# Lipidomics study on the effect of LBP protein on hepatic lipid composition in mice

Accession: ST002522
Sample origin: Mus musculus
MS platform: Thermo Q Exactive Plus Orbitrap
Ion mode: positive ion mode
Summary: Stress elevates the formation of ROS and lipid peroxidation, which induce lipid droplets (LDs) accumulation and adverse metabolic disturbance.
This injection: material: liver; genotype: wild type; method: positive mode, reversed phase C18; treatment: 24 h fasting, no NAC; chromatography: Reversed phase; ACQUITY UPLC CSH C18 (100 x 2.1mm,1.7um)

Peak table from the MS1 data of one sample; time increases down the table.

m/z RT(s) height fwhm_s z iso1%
1475.9918 912 6.8e6 13 1 91
923.7820 912 2.5e6 13 - -
1497.9704 912 1.1e6 8 1 90
1128.3149 913 7.9e6 5 1 110
897.6917 914 4.1e6 7 1 78
519.4398 914 3.6e6 6 1 44
204.1792 914 2.7e6 6 - -
799.6774 914 2.2e6 8 1 63
204.4240 914 2.2e6 7 - -
934.7493 914 2.0e6 4 - -
962.7738 914 1.6e6 7 - -
204.4299 914 1.4e6 7 - -
909.7764 914 1.3e6 7 - -
986.8141 914 1.1e6 6 - -
900.7999 915 1.0e7 7 1 58
886.7858 915 8.6e6 7 1 54
802.6897 915 8.6e6 6 1 51
976.8308 915 6.1e6 15 - -
962.8211 915 5.6e6 14 - -
821.6619 915 5.0e6 5 1 55
874.7829 915 4.8e6 12 1 55
204.1732 915 4.0e6 7 - -
860.7706 915 3.0e6 6 1 66
1456.0058 915 2.3e6 9 - -
873.7717 915 2.2e6 9 - -
858.7530 915 2.1e6 8 1 56
857.7341 915 2.0e6 9 - -
852.7050 916 4.1e6 6 1 62
850.7828 916 1.0e6 10 - -
974.8139 919 7.8e6 8 1 67
954.7514 919 5.9e6 5 1 71
959.7790 919 3.4e6 8 - -
1014.8477 919 2.6e6 8 - -
1519.0305 919 2.4e6 16 1 55
1029.8668 919 2.0e6 8 - -
545.4553 919 1.9e6 11 - -
949.7226 919 1.8e6 8 - -
848.6814 919 1.3e6 7 - -
988.8329 920 1.8e7 7 1 72
923.7070 920 1.6e7 6 1 69
229.6844 920 1.4e7 6 2 22
229.9351 920 9.0e6 7 - -
229.6918 920 8.1e6 7 2 22
229.9426 920 5.4e6 7 - -
939.6814 920 3.8e6 6 1 62
621.4869 920 2.6e6 6 - -
982.7826 920 2.4e6 5 1 59
999.7413 920 2.2e6 4 - -
902.7299 920 2.1e6 7 - -
961.7988 920 1.9e6 6 - -
1052.8629 921 8.7e6 6 1 80
973.7251 921 8.4e6 4 1 62
1022.8136 921 8.1e6 6 1 70
1038.8482 921 7.4e6 6 1 63
242.1882 921 6.8e6 6 - -
956.7681 921 6.2e6 8 1 73
242.4391 921 4.8e6 6 - -
949.7947 921 4.3e6 9 - -
242.1961 921 3.8e6 4 - -
242.4468 921 2.7e6 4 - -
248.6924 921 2.1e6 4 - -
883.7512 921 1.7e6 11 - -
860.7294 921 1.3e6 13 - -
912.8021 922 5.9e6 8 1 71
855.7255 922 5.5e6 19 - -
1044.7988 922 3.6e6 5 1 94
630.6170 922 3.4e6 5 - -
1078.8789 922 2.6e6 4 1 88
1416.9858 922 1.7e6 10 1 101
624.5061 922 1.6e6 9 - -
236.1950 922 9.7e5 7 - -
1443.0023 923 1.3e7 9 1 84
926.8134 923 7.1e6 12 1 75
864.7627 923 5.8e6 7 1 51
210.6770 923 2.9e6 13 - -
944.8178 923 2.7e6 11 1 94
847.6765 923 2.5e6 11 - -
764.5734 923 1.2e6 12 - -
358.3667 923 1.2e6 12 - -
1425.9768 924 4.4e6 7 1 87
210.6830 924 1.6e6 13 - -
217.1875 925 1.3e7 5 - -
571.4708 925 1.2e7 5 1 34
873.6921 925 1.1e7 4 1 56
217.4315 925 1.1e7 5 - -
217.4382 925 7.5e6 5 - -
851.7099 925 6.5e6 5 1 66
910.7829 925 3.9e6 4 1 60
909.7635 925 3.8e6 5 - -
889.6653 925 2.0e6 4 - -
547.4714 925 1.9e6 9 - -
925.7977 927 7.0e6 8 - -
778.6901 927 4.9e6 5 1 65
574.4898 927 3.3e6 9 - -
1719.4406 927 1.9e6 4 1 154
576.5056 927 1.7e6 6 - -
602.5222 928 7.6e6 8 1 30
805.7074 928 3.6e6 4 - -
803.6905 928 2.6e6 4 - -
1020.7998 929 9.3e6 7 1 66
269.2256 929 8.2e6 15 - -
951.8162 929 6.5e6 14 - -
942.8044 929 3.8e6 14 1 52
627.5344 929 2.7e6 17 - -
210.9282 929 1.7e6 12 - -
223.9354 930 1.7e7 8 - -
223.6917 930 1.6e7 5 - -
597.4868 930 1.4e7 5 1 35
1495.0329 930 1.1e7 16 1 90
877.7272 930 1.1e7 8 1 54
899.7077 930 1.0e7 4 1 65
223.9424 930 9.5e6 4 - -
1771.4712 930 2.3e6 12 1 138
236.1962 932 1.7e7 7 2 24
949.7230 932 1.6e7 6 1 56
945.8834 932 1.4e7 5 - -
236.4469 932 1.1e7 5 - -
945.8613 932 9.6e6 5 - -
945.6801 932 9.4e6 5 - -
647.5032 932 8.1e6 5 1 60
965.6977 932 2.5e6 10 - -
236.9415 932 2.1e6 4 - -
1000.8291 933 8.4e6 10 1 71
927.7404 933 5.0e6 7 1 86
301.2254 934 9.7e6 19 - -
1202.3322 934 8.0e6 4 - -
1479.0086 934 2.9e6 10 - -
937.7983 934 2.6e6 17 - -
1203.3326 935 1.0e7 4 1 91
625.5162 935 1.9e6 11 - -
224.1929 935 1.7e6 8 - -
981.8568 935 1.5e6 7 - -
956.7680 936 4.4e6 10 1 64
855.7247 936 3.7e6 8 - -
982.7829 936 2.4e6 8 - -
923.7049 936 1.8e6 6 - -
952.8290 937 1.3e7 7 1 72
752.6324 937 7.7e6 4 - -
217.1873 937 4.2e6 9 - -
1040.8614 937 2.9e6 5 - -
803.6898 937 2.8e6 4 - -
217.4380 937 2.7e6 6 - -
938.8193 938 7.2e6 6 1 85
874.6959 938 3.0e6 6 - -
802.7630 938 2.8e6 4 - -
1054.8768 938 2.7e6 7 - -
634.5404 938 2.5e6 13 - -
989.8322 938 1.9e6 7 - -
975.7389 938 1.7e6 5 - -
1455.0031 938 1.6e6 9 - -
766.6906 939 1.8e7 5 1 56
966.8391 939 6.0e6 14 - -
926.8142 939 5.4e6 5 1 53
832.7294 939 4.7e6 13 1 41
210.6773 939 2.2e6 4 - -
1473.9705 939 1.9e6 7 1 102
636.5556 939 1.8e6 7 - -
941.7955 939 1.3e6 6 - -
804.7053 940 1.3e7 5 1 54
910.7866 940 8.0e6 4 - -
301.2296 940 7.9e6 3 - -
892.7898 940 3.8e6 10 - -
878.8141 940 3.2e6 8 1 39
915.6818 940 2.3e6 14 - -
783.5699 940 2.1e6 13 - -
876.7982 941 5.1e6 8 1 53
1030.8778 942 1.1e7 5 1 72
1016.8632 942 8.8e6 5 1 82
951.7423 942 7.5e6 4 1 79
236.6997 942 5.8e6 5 - -
663.4529 942 2.0e6 8 - -
230.4468 943 1.3e7 6 - -
236.6922 943 1.2e7 7 2 22
903.7424 943 7.9e6 6 1 64
236.9430 943 7.7e6 4 - -
961.7952 943 4.9e6 8 - -
941.6970 943 3.5e6 6 1 64
649.5194 943 2.9e6 4 - -
623.5029 945 1.0e7 6 1 35
962.8054 945 5.9e6 7 1 40
902.8130 945 3.3e6 8 - -
888.8013 945 3.1e6 6 - -
204.6779 945 2.3e6 6 - -
921.6845 946 4.8e6 7 - -
1472.0376 947 9.8e6 10 1 51
1022.8145 947 7.6e6 16 1 58
958.7832 947 6.9e6 6 1 65
1446.0196 947 3.2e6 5 - -
211.1814 948 1.6e7 5 - -
928.8297 948 1.3e7 5 1 64
547.4708 948 1.2e7 4 - -
211.4323 948 9.8e6 5 - -
914.8161 948 9.5e6 4 1 73
827.7119 948 4.8e6 5 - -
211.1877 948 4.7e6 6 - -
274.2732 948 2.6e6 40 - -
875.7074 949 1.4e7 4 1 55
853.7252 949 9.6e6 6 1 75
871.6558 949 9.5e6 7 - -
1697.4519 949 5.0e6 4 1 108
269.2256 950 1.3e7 5 - -
217.6918 950 1.2e7 6 - -
217.9425 950 8.1e6 6 - -
1723.4662 950 5.6e6 4 1 127
1498.0498 950 2.7e6 6 - -
1750.4878 951 1.3e7 9 1 55
927.8140 951 5.3e6 9 - -
901.7220 952 1.4e7 6 1 65
1775.4975 953 8.6e6 5 1 105
953.8328 953 6.8e6 7 - -
1749.4885 954 7.5e6 11 - -
914.7785 954 4.5e6 7 - -
938.8027 954 4.5e6 21 - -
888.7631 954 3.7e6 13 - -
597.4871 956 8.9e6 9 1 40
230.1959 956 1.3e7 4 - -
1004.8627 956 1.3e7 6 1 79
921.8781 956 1.3e7 4 - -
230.4467 956 8.9e6 5 - -
990.8470 956 8.8e6 8 1 94
925.7229 956 7.3e6 5 1 81
903.7331 956 6.3e6 9 1 67
952.7422 956 3.3e6 8 - -
236.9432 957 1.4e7 6 - -
1030.8775 957 1.0e7 4 1 63
236.6999 957 8.7e6 6 - -
236.9506 957 6.3e6 6 - -
1016.8632 957 6.3e6 8 1 95
806.7207 957 6.2e6 8 1 81
896.6630 960 1.3e7 11 1 64
876.7106 960 3.6e6 8 - -
901.7224 961 9.8e6 12 - -
896.6844 961 6.7e6 5 - -
214.6852 962 5.8e6 3 - -
1472.0366 962 3.3e6 5 - -
928.8281 963 7.6e6 5 - -
1469.0142 963 3.2e6 7 - -
782.5681 963 2.6e6 11 - -
221.4401 963 2.5e6 4 - -
1032.8939 964 1.0e7 5 1 86
1018.8777 964 9.1e6 5 - -
953.7535 964 6.6e6 5 - -
1024.8292 964 4.1e6 11 - -
931.7706 964 3.8e6 4 - -
1447.0324 964 3.0e6 4 - -
237.1959 965 1.3e7 7 2 23
237.4469 965 8.9e6 5 - -
237.2036 965 5.5e6 9 - -
651.5335 965 4.5e6 4 - -
237.4544 965 4.3e6 6 - -
1006.8789 966 1.7e7 7 1 76
905.7571 966 9.6e6 7 1 60
625.5174 966 5.8e6 5 - -
649.5186 966 5.8e6 5 - -
896.2749 966 2.4e6 12 - -
896.8700 967 1.8e7 6 1 63
230.6997 967 1.7e7 7 2 22
927.7377 967 1.1e7 7 1 64
230.9505 967 1.1e7 8 - -
932.7751 967 2.4e6 8 - -
992.8637 968 1.5e7 7 1 57
923.6765 968 8.8e6 9 - -
623.5031 968 7.1e6 6 - -
1025.8337 968 3.0e6 9 - -
930.8462 971 1.4e7 4 1 62
211.9423 971 6.8e6 4 - -
877.7234 972 1.3e7 6 1 46
218.4465 973 1.7e7 6 - -
301.2227 973 9.7e6 5 - -
873.8516 974 1.3e7 9 - -
218.9418 974 2.6e6 4 - -
899.8697 975 1.3e7 11 - -
1780.5326 975 7.9e6 8 1 56
881.7562 976 1.6e7 7 1 55
224.9505 976 1.4e7 8 - -
904.7410 976 6.9e6 12 - -
903.8008 976 6.5e6 8 - -
898.3062 976 3.8e6 6 3 259
899.7025 976 1.1e7 12 - -
899.6523 976 6.4e6 5 - -
225.4456 976 3.4e6 2 - -
1779.5314 977 7.0e6 9 - -
269.2259 977 1.0e7 5 - -
230.6927 978 1.6e7 5 - -
230.9435 978 1.1e7 5 - -
1006.8761 978 8.1e6 4 - -
230.6997 978 5.8e6 6 - -
992.8617 978 5.5e6 4 - -
224.1893 978 4.8e6 5 - -
905.7514 978 4.5e6 6 - -
237.1967 979 6.0e6 8 - -
301.2235 980 1.0e7 4 - -
237.4476 980 4.0e6 8 - -
237.2034 980 2.8e6 7 - -
930.8408 984 4.9e6 6 - -
955.7695 984 4.5e6 8 - -
627.5334 984 3.6e6 12 - -
1741.5150 984 3.2e6 4 1 135
979.8471 985 1.2e7 9 1 63
237.7001 985 1.0e7 8 - -
237.9511 985 7.1e6 8 - -
1034.9093 985 6.3e6 8 1 71
237.7075 985 3.7e6 8 - -
237.9584 985 2.6e6 8 - -
221.6930 986 7.3e6 5 - -
907.7724 986 5.7e6 8 1 71
651.5347 986 4.6e6 5 - -
221.9440 986 4.2e6 5 - -
1008.8938 987 1.5e7 9 1 65
231.4471 987 1.3e7 9 - -
994.8776 987 9.7e6 9 1 88
231.4545 987 7.1e6 8 - -
925.7145 987 4.4e6 6 - -
589.5187 987 3.9e6 4 - -
899.2686 987 2.6e6 7 - -
231.2037 988 1.1e7 9 - -
903.7385 988 9.6e6 7 - -
625.5193 988 7.6e6 5 - -
1026.8452 988 2.7e6 9 - -
962.8162 989 1.7e7 5 1 69
910.8569 989 1.3e7 4 - -
929.7545 989 1.1e7 7 1 58
1000.8306 989 9.1e6 15 1 60
1002.8424 989 6.2e6 7 1 65
981.8650 989 4.4e6 8 - -
966.8415 989 3.8e6 13 - -
806.5681 990 1.6e7 6 - -
870.7531 990 1.6e7 16 - -
920.7679 990 1.5e7 16 - -
782.5679 990 1.2e7 6 - -
759.5723 990 7.6e6 7 1 75
810.5974 990 5.3e6 8 - -
944.7683 990 3.5e6 10 - -
212.1888 991 1.4e7 6 2 17
1679.5070 991 9.8e6 4 1 113
212.4398 991 8.6e6 5 - -
884.8416 991 5.0e6 4 - -
932.8596 992 1.2e7 6 - -
212.1951 992 6.9e6 8 - -
212.4456 992 4.4e6 8 - -
758.5675 993 1.4e7 7 - -
857.7595 993 1.1e7 10 1 71
551.5022 993 1.0e7 8 1 30
875.2611 994 6.9e6 10 - -
776.7476 996 2.7e6 12 - -
970.8797 998 1.4e7 13 1 91
225.4540 998 1.4e7 9 - -
883.7728 998 1.3e7 8 1 52
905.7533 998 1.2e7 15 - -
599.5029 998 1.2e7 5 - -
1783.5631 998 5.6e6 7 1 88
901.2848 998 4.9e6 9 - -
627.5344 998 3.8e6 7 - -
938.8137 999 1.5e7 15 1 81
1053.9273 999 3.8e6 4 - -
900.8808 1000 1.7e7 12 1 57
879.7410 1000 1.0e7 19 1 73
906.7581 1000 6.1e6 15 - -
1003.8492 1000 6.0e6 6 - -
1002.8477 1001 5.9e6 9 - -
949.8017 1001 4.3e6 12 - -
810.7534 1002 5.6e6 4 - -
1720.5331 1003 3.9e6 5 - -
238.2114 1003 2.4e6 5 - -
222.1964 1005 1.0e7 5 - -
589.5175 1005 7.1e6 5 1 61
222.4472 1005 6.4e6 4 - -
591.5342 1005 4.9e6 5 - -
1745.5470 1005 3.7e6 5 1 119
919.7694 1005 3.6e6 5 - -
215.6929 1005 3.6e6 5 - -
847.7566 1005 3.5e6 11 - -
944.7676 1005 2.5e6 6 - -
886.8563 1005 1.4e7 6 1 52
858.7910 1005 1.2e7 5 - -
893.7537 1005 7.0e6 6 1 84
868.8460 1005 6.2e6 5 - -
228.7004 1005 4.0e6 6 - -
960.8337 1005 2.2e6 4 - -
912.8709 1006 9.1e6 4 1 72
934.8190 1006 6.9e6 5 1 80
523.4502 1006 6.8e6 4 - -
957.7864 1006 5.7e6 5 - -
1148.9760 1006 4.8e6 6 - -
921.7729 1006 4.5e6 11 - -
238.2041 1006 3.7e6 8 - -
871.7594 1006 3.6e6 9 - -
894.8618 1006 3.0e6 6 - -
274.2735 1006 2.8e6 9 - -
238.4554 1006 2.5e6 6 - -
908.8051 1007 1.4e7 4 1 66
931.7710 1007 1.2e7 4 1 70
269.2257 1007 1.2e7 5 - -
996.8942 1007 1.1e7 5 - -
1004.8632 1007 1.0e7 6 1 53
882.7901 1007 9.9e6 4 - -
231.9512 1007 8.9e6 4 - -
860.8407 1007 7.5e6 4 - -
998.9075 1007 6.2e6 11 1 47
231.7073 1007 4.6e6 14 - -
